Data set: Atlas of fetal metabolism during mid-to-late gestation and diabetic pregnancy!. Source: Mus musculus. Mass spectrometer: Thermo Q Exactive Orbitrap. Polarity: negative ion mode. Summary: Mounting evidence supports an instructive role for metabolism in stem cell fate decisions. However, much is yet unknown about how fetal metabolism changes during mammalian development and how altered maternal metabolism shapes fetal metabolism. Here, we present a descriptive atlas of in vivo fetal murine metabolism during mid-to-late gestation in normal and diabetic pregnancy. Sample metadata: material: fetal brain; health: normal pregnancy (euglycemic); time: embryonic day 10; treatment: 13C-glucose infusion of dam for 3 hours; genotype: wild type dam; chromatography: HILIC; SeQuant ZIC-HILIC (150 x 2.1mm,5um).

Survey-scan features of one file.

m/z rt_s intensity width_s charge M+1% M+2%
180.9510 1019 7.2e4 30 - - -
510.7885 1019 7.1e4 20 - - -
428.8045 1019 6.7e4 16 - - -
161.0025 1019 6.5e4 23 - - -
138.9446 1019 6.3e4 27 - - -
493.7834 1019 6.2e4 34 - - -
550.7428 1019 6.1e4 20 - - -
282.9024 1019 6.1e4 30 - - -
390.8492 1019 5.8e4 20 - - -
534.7691 1019 5.7e4 20 - - -
391.8175 1019 5.5e4 23 - - -
204.9524 1019 5.4e4 27 - - -
616.7525 1019 4.2e4 20 - - -
163.9543 1019 4.1e4 23 - - -
180.9311 1019 4.0e4 20 - - -
407.8144 1019 3.9e4 30 - - -
398.7908 1022 2.5e5 20 - - -
322.8405 1022 2.3e5 16 - - -
548.7445 1022 1.7e5 20 - - -
570.7264 1022 1.7e5 27 - - -
158.9489 1022 1.6e5 30 - - -
116.9242 1022 1.6e5 20 - - -
442.7806 1022 1.5e5 20 - - -
116.9713 1022 1.4e5 20 - - -
366.8681 1022 1.3e5 23 - - -
504.7549 1022 1.3e5 20 - - -
488.8070 1022 1.2e5 20 - - -
115.9742 1022 1.2e5 30 - - -
440.8015 1022 1.1e5 37 1 39 -
406.8227 1022 8.8e4 16 - - -
360.8352 1022 8.6e4 20 - - -
564.7183 1022 8.3e4 17 - - -
194.9069 1022 7.6e4 20 - - -
504.7809 1022 7.6e4 17 - - -
676.6905 1022 7.3e4 41 - - -
182.9387 1022 7.1e4 20 - - -
400.7887 1022 6.9e4 17 - - -
300.8590 1022 6.7e4 13 - - -
632.7263 1022 6.7e4 13 - - -
242.8943 1022 6.6e4 20 - - -
